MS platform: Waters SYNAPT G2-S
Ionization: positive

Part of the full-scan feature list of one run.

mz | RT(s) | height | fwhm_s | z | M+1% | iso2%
236.834 | 24 | 9.2e2 | 4 | - | - | -
141.983 | 24 | 8.7e2 | 4 | - | - | -
230.890 | 24 | 8.6e2 | 7 | - | - | -
397.230 | 24 | 8.3e2 | 14 | - | - | -
370.204 | 24 | 8.3e2 | 6 | - | - | -
363.214 | 24 | 8.0e2 | 6 | - | - | -
139.924 | 24 | 8.0e2 | 8 | - | - | -
155.975 | 24 | 7.8e2 | 13 | - | - | -
1073.272 | 24 | 7.8e2 | 9 | - | - | -
571.223 | 24 | 7.3e2 | 13 | - | - | -
1066.304 | 24 | 6.9e2 | 4 | - | - | -
134.954 | 24 | 6.5e2 | 6 | - | - | -
360.248 | 24 | 6.3e2 | 9 | - | - | -
259.169 | 24 | 6.0e2 | 5 | - | - | -
121.065 | 24 | 5.7e2 | 8 | - | - | -
275.163 | 24 | 4.7e2 | 5 | - | - | -
537.111 | 25 | 5.0e3 | 6 | 1 | 42 | 17
615.338 | 25 | 4.3e3 | 9 | 1 | 40 | 25
605.309 | 25 | 3.7e3 | 11 | 1 | 33 | 45
367.154 | 25 | 3.5e3 | 12 | 1 | 27 | -
193.101 | 25 | 3.1e3 | 12 | - | - | -
91.054 | 25 | 2.5e3 | 9 | - | - | -
178.078 | 25 | 1.9e3 | 9 | - | - | -
442.171 | 25 | 1.9e3 | 12 | - | - | -
701.409 | 25 | 1.9e3 | 17 | 1 | 53 | -
243.117 | 25 | 1.8e3 | 10 | - | - | -
325.142 | 25 | 1.7e3 | 12 | - | - | -
921.269 | 25 | 1.6e3 | 6 | - | - | -
1059.479 | 25 | 1.5e3 | 9 | 1 | 77 | -
139.988 | 25 | 1.5e3 | 13 | - | - | -
1047.294 | 25 | 1.5e3 | 7 | 1 | 50 | 71
1015.448 | 25 | 1.4e3 | 10 | 1 | 84 | -
301.212 | 25 | 1.4e3 | 8 | - | - | -
141.070 | 25 | 1.3e3 | 14 | - | - | -
119.085 | 25 | 1.2e3 | 9 | - | - | -
147.080 | 25 | 1.2e3 | 4 | - | - | -
379.704 | 25 | 1.2e3 | 6 | - | - | -
490.694 | 25 | 1.1e3 | 8 | - | - | -
118.065 | 25 | 1.1e3 | 9 | - | - | -
489.209 | 25 | 1.1e3 | 7 | - | - | -
90.903 | 25 | 1.1e3 | 12 | - | - | -
235.169 | 25 | 1.1e3 | 9 | - | - | -
191.143 | 25 | 1.0e3 | 9 | - | - | -
347.136 | 25 | 9.9e2 | 9 | - | - | -
250.177 | 25 | 9.9e2 | 9 | - | - | -
132.956 | 25 | 9.7e2 | 7 | - | - | -
155.085 | 25 | 9.4e2 | 12 | - | - | -
639.611 | 25 | 9.4e2 | 10 | - | - | -
595.220 | 25 | 8.9e2 | 7 | - | - | -
397.383 | 25 | 8.8e2 | 8 | - | - | -
337.182 | 25 | 8.6e2 | 4 | - | - | -
129.069 | 25 | 8.5e2 | 12 | - | - | -
98.961 | 25 | 8.1e2 | 9 | - | - | -
981.246 | 25 | 8.0e2 | 8 | - | - | -
217.085 | 25 | 7.8e2 | 7 | - | - | -
369.199 | 25 | 7.6e2 | 9 | - | - | -
115.054 | 25 | 7.3e2 | 7 | - | - | -
465.179 | 25 | 7.2e2 | 10 | - | - | -
387.193 | 25 | 7.1e2 | 5 | - | - | -
637.305 | 25 | 6.7e2 | 8 | - | - | -
319.151 | 25 | 6.5e2 | 10 | - | - | -
195.081 | 25 | 6.4e2 | 9 | - | - | -
279.194 | 25 | 6.0e2 | 6 | - | - | -
251.126 | 25 | 6.0e2 | 7 | - | - | -
465.218 | 25 | 5.8e2 | 6 | - | - | -
157.065 | 25 | 5.3e2 | 13 | - | - | -
284.295 | 25 | 4.9e2 | 16 | - | - | -
117.070 | 25 | 4.6e2 | 17 | - | - | -
483.191 | 26 | 3.1e4 | 12 | 1 | 30 | 6
573.238 | 26 | 1.3e4 | 12 | 1 | 37 | 12
889.330 | 26 | 1.1e4 | 12 | 1 | 61 | 21
181.101 | 26 | 1.0e4 | 12 | 1 | 15 | -
261.127 | 26 | 9.2e3 | 13 | 1 | 23 | -
993.357 | 26 | 7.1e3 | 13 | 1 | 63 | -
401.144 | 26 | 6.5e3 | 10 | 1 | 22 | 12
179.085 | 26 | 5.0e3 | 13 | 1 | 23 | -
957.395 | 26 | 4.6e3 | 9 | 1 | 66 | 23
531.408 | 26 | 4.4e3 | 10 | 1 | 33 | -
166.078 | 26 | 4.1e3 | 12 | 1 | 16 | -
165.070 | 26 | 3.7e3 | 9 | - | - | -
307.133 | 26 | 3.5e3 | 12 | 1 | 23 | -
1009.332 | 26 | 2.0e3 | 13 | 1 | 76 | -
1059.474 | 26 | 1.8e3 | 9 | 1 | 66 | -
171.080 | 26 | 1.7e3 | 12 | - | - | -
542.373 | 26 | 1.7e3 | 10 | 2 | 68 | -
325.144 | 26 | 1.6e3 | 14 | - | - | -
905.302 | 26 | 1.6e3 | 13 | 1 | 60 | -
143.085 | 26 | 1.5e3 | 12 | - | - | -
610.576 | 26 | 1.3e3 | 7 | 1 | 53 | -
1007.337 | 26 | 1.3e3 | 12 | 1 | 54 | -
607.390 | 26 | 1.2e3 | 12 | 1 | 49 | -
822.484 | 26 | 1.2e3 | 15 | 1 | 43 | -
277.122 | 26 | 1.1e3 | 12 | - | - | -
1059.288 | 26 | 1.1e3 | 13 | - | - | -
903.312 | 26 | 1.1e3 | 13 | 1 | 62 | -
233.132 | 26 | 9.4e2 | 9 | - | - | -
396.270 | 26 | 8.0e2 | 7 | - | - | -
980.926 | 26 | 7.2e2 | 15 | - | - | -
370.269 | 26 | 7.2e2 | 9 | - | - | -
205.101 | 26 | 7.2e2 | 10 | - | - | -
419.155 | 26 | 6.8e2 | 13 | - | - | -
899.361 | 26 | 6.0e2 | 4 | - | - | -
981.103 | 26 | 5.8e2 | 7 | - | - | -
980.460 | 26 | 5.7e2 | 9 | 2 | 78 | -
277.108 | 26 | 5.3e2 | 6 | - | - | -
187.075 | 26 | 5.1e2 | 10 | - | - | -
267.268 | 26 | 4.8e2 | 8 | - | - | -
980.706 | 26 | 4.6e2 | 4 | 2 | 119 | -
979.378 | 27 | 7.5e5 | 13 | 1 | 61 | 18
995.352 | 27 | 2.1e5 | 13 | 1 | 58 | 24
685.436 | 27 | 8.3e3 | 11 | 1 | 49 | 18
663.454 | 27 | 7.8e3 | 10 | 1 | 53 | 13
498.175 | 27 | 5.2e3 | 13 | 2 | 67 | -
271.148 | 27 | 4.2e3 | 12 | 1 | 27 | -
183.081 | 27 | 1.5e3 | 12 | - | - | -
1011.368 | 27 | 1.5e3 | 9 | 1 | 53 | -
1001.361 | 27 | 1.3e3 | 10 | - | - | -
1043.481 | 27 | 1.2e3 | 8 | 1 | 67 | -
806.508 | 27 | 1.2e3 | 13 | 1 | 60 | -
979.859 | 27 | 9.6e2 | 3 | - | - | -
501.184 | 27 | 9.4e2 | 13 | - | - | -
1027.417 | 27 | 8.0e2 | 19 | 1 | 84 | -
527.156 | 27 | 7.8e2 | 9 | - | - | -
152.062 | 27 | 7.5e2 | 13 | - | - | -
538.500 | 27 | 7.4e2 | 16 | - | - | -
219.116 | 27 | 7.1e2 | 9 | - | - | -
941.375 | 27 | 7.0e2 | 7 | - | - | -
619.230 | 27 | 6.6e2 | 10 | - | - | -
963.406 | 27 | 6.4e2 | 11 | - | - | -
247.111 | 27 | 6.3e2 | 6 | - | - | -
981.072 | 27 | 6.1e2 | 11 | - | - | -
279.137 | 27 | 5.8e2 | 10 | - | - | -
664.623 | 27 | 5.5e2 | 10 | - | - | -
537.920 | 27 | 4.8e2 | 19 | - | - | -
613.341 | 27 | 4.7e2 | 8 | - | - | -
638.608 | 28 | 2.4e3 | 11 | - | - | -
143.016 | 28 | 2.2e3 | 14 | - | - | -
1037.336 | 28 | 1.9e3 | 10 | 1 | 69 | 68
289.123 | 28 | 1.8e3 | 12 | - | - | -
518.415 | 28 | 1.6e3 | 13 | - | - | -
347.224 | 28 | 1.3e3 | 15 | - | - | -
523.379 | 28 | 1.2e3 | 18 | - | - | -
981.461 | 28 | 1.0e3 | 11 | - | - | -
1057.289 | 28 | 8.8e2 | 14 | 1 | 69 | -
1047.366 | 28 | 7.4e2 | 5 | - | - | -
1096.457 | 28 | 7.4e2 | 11 | 1 | 97 | -
577.335 | 28 | 6.9e2 | 16 | - | - | -
980.284 | 28 | 5.5e2 | 9 | 3 | 125 | -
537.810 | 28 | 5.1e2 | 11 | - | - | -
387.170 | 28 | 4.1e2 | 15 | - | - | -
329.214 | 29 | 5.9e3 | 17 | 1 | 24 | -
1069.425 | 29 | 2.0e3 | 14 | 1 | 72 | 26
521.421 | 29 | 1.9e3 | 13 | 1 | 37 | -
666.639 | 29 | 1.2e3 | 19 | - | - | -
538.457 | 29 | 9.5e2 | 13 | - | - | -
537.452 | 29 | 8.0e2 | 6 | - | - | -
538.191 | 29 | 7.4e2 | 9 | 3 | 144 | -
583.387 | 29 | 7.0e2 | 14 | - | - | -
199.180 | 29 | 7.0e2 | 9 | - | - | -
981.046 | 29 | 6.6e2 | 9 | - | - | -
981.287 | 29 | 6.5e2 | 10 | - | - | -
417.189 | 29 | 6.3e2 | 11 | - | - | -
538.086 | 29 | 5.6e2 | 11 | - | - | -
579.335 | 29 | 4.5e2 | 7 | - | - | -
515.413 | 31 | 8.1e4 | 17 | 1 | 31 | 9
599.365 | 31 | 2.9e3 | 13 | 1 | 33 | 12
534.386 | 31 | 1.3e3 | 13 | 2 | 49 | -
577.389 | 31 | 8.6e2 | 15 | - | - | -
539.352 | 31 | 6.9e2 | 7 | - | - | -
537.760 | 31 | 6.7e2 | 10 | - | - | -
1085.401 | 31 | 6.5e2 | 21 | 1 | 77 | -
538.242 | 31 | 5.3e2 | 6 | - | - | -
178.132 | 31 | 4.5e2 | 6 | - | - | -
649.462 | 31 | 4.3e2 | 23 | - | - | -
537.395 | 32 | 8.4e5 | 18 | 1 | 30 | 8
385.173 | 32 | 5.1e3 | 19 | 1 | 28 | -
595.353 | 32 | 1.4e3 | 15 | - | - | -
575.393 | 32 | 1.2e3 | 11 | - | - | -
597.351 | 32 | 6.3e2 | 9 | - | - | -
233.071 | 32 | 6.2e2 | 5 | - | - | -
537.970 | 32 | 5.9e2 | 10 | 3 | 109 | -
556.440 | 32 | 5.4e2 | 14 | - | - | -
538.033 | 32 | 5.0e2 | 10 | - | - | -
538.053 | 32 | 4.0e2 | 10 | - | - | -
560.471 | 33 | 1.1e3 | 17 | 1 | 38 | -
535.381 | 33 | 9.7e2 | 17 | - | - | -
551.411 | 33 | 9.5e2 | 22 | - | - | -
538.296 | 33 | 9.3e2 | 18 | - | - | -
537.896 | 33 | 5.7e2 | 15 | - | - | -
537.999 | 33 | 5.3e2 | 13 | - | - | -
192.940 | 33 | 4.6e2 | 23 | - | - | -
651.329 | 33 | 4.4e2 | 10 | - | - | -
163.075 | 33 | 4.0e2 | 26 | - | - | -
537.364 | 34 | 4.7e3 | 11 | - | - | -
570.369 | 34 | 1.1e3 | 35 | - | - | -
538.582 | 34 | 5.7e2 | 15 | - | - | -
537.955 | 34 | 5.4e2 | 12 | - | - | -
403.182 | 34 | 5.3e2 | 16 | - | - | -
537.728 | 34 | 4.3e2 | 6 | - | - | -
594.417 | 34 | 4.1e2 | 11 | - | - | -
537.786 | 34 | 3.3e2 | 7 | - | - | -
553.369 | 35 | 7.1e4 | 21 | 1 | 30 | 16
537.851 | 35 | 5.8e2 | 3 | - | - | -
538.602 | 35 | 5.8e2 | 7 | - | - | -
537.685 | 35 | 5.0e2 | 9 | - | - | -
250.160 | 35 | 4.6e2 | 17 | - | - | -
537.745 | 35 | 4.1e2 | 13 | - | - | -
369.196 | 35 | 4.0e2 | 11 | - | - | -
235.013 | 35 | 4.0e2 | 19 | - | - | -
539.440 | 35 | 3.4e2 | 9 | - | - | -
232.907 | 35 | 3.1e2 | 9 | - | - | -
647.459 | 36 | 2.6e3 | 24 | - | - | -
538.323 | 36 | 6.9e2 | 9 | 2 | 42 | -
537.803 | 36 | 5.0e2 | 10 | 3 | 132 | -
552.416 | 36 | 4.4e2 | 12 | - | - | -
537.642 | 36 | 4.2e2 | 7 | - | - | -
105.954 | 36 | 2.8e2 | 13 | - | - | -
98.984 | 36 | 2.4e2 | 12 | - | - | -
537.606 | 37 | 4.4e2 | 15 | - | - | -
752.408 | 37 | 4.3e2 | 11 | - | - | -
118.967 | 37 | 3.5e2 | 8 | - | - | -
537.991 | 37 | 3.3e2 | 11 | - | - | -
465.374 | 37 | 3.0e2 | 7 | - | - | -
140.960 | 37 | 2.3e2 | 9 | - | - | -
571.371 | 38 | 4.5e2 | 7 | - | - | -
156.066 | 38 | 3.1e2 | 12 | - | - | -
150.027 | 38 | 2.6e2 | 7 | - | - | -
538.444 | 40 | 4.4e2 | 13 | - | - | -
303.081 | 40 | 4.3e2 | 20 | - | - | -
220.181 | 40 | 4.1e2 | 6 | - | - | -
130.966 | 40 | 4.1e2 | 19 | - | - | -
337.112 | 40 | 2.9e2 | 14 | - | - | -
452.742 | 40 | 2.6e2 | 7 | - | - | -
453.343 | 41 | 4.2e2 | 13 | - | - | -
442.300 | 41 | 2.7e2 | 11 | - | - | -
154.942 | 41 | 2.6e2 | 8 | - | - | -
245.136 | 41 | 2.5e2 | 5 | - | - | -
565.427 | 42 | 8.7e2 | 28 | - | - | -
677.364 | 42 | 4.3e2 | 14 | - | - | -
538.186 | 42 | 3.6e2 | 13 | - | - | -
189.005 | 42 | 3.5e2 | 15 | - | - | -
537.707 | 42 | 3.3e2 | 14 | - | - | -
147.030 | 42 | 3.2e2 | 11 | - | - | -
161.133 | 42 | 3.2e2 | 19 | - | - | -
273.167 | 42 | 3.1e2 | 8 | - | - | -
256.264 | 42 | 2.9e2 | 10 | - | - | -
148.087 | 42 | 2.5e2 | 10 | - | - | -
310.234 | 42 | 2.3e2 | 5 | - | - | -
283.224 | 42 | 2.1e2 | 11 | - | - | -
809.445 | 43 | 3.5e2 | 13 | - | - | -
289.153 | 43 | 3.4e2 | 16 | - | - | -
221.163 | 43 | 2.9e2 | 12 | - | - | -
230.103 | 43 | 2.8e2 | 20 | - | - | -
427.116 | 43 | 2.8e2 | 5 | - | - | -
384.708 | 43 | 2.7e2 | 11 | - | - | -
538.179 | 43 | 2.3e2 | 11 | - | - | -
563.151 | 43 | 2.2e2 | 4 | - | - | -
438.230 | 43 | 2.0e2 | 8 | - | - | -
613.340 | 44 | 2.8e2 | 5 | - | - | -
125.071 | 44 | 2.6e2 | 9 | - | - | -
224.956 | 44 | 2.6e2 | 14 | - | - | -
183.194 | 44 | 2.5e2 | 9 | - | - | -
683.437 | 44 | 2.0e2 | 11 | - | - | -
122.964 | 45 | 2.8e2 | 5 | - | - | -
538.542 | 47 | 3.3e2 | 8 | - | - | -
240.884 | 47 | 2.4e2 | 11 | - | - | -
186.113 | 47 | 2.4e2 | 9 | - | - | -
360.245 | 48 | 2.2e2 | 14 | - | - | -
143.997 | 48 | 1.8e2 | 8 | - | - | -
191.941 | 50 | 2.3e2 | 11 | - | - | -
244.263 | 53 | 2.5e2 | 10 | - | - | -
663.461 | 54 | 4.3e2 | 7 | - | - | -
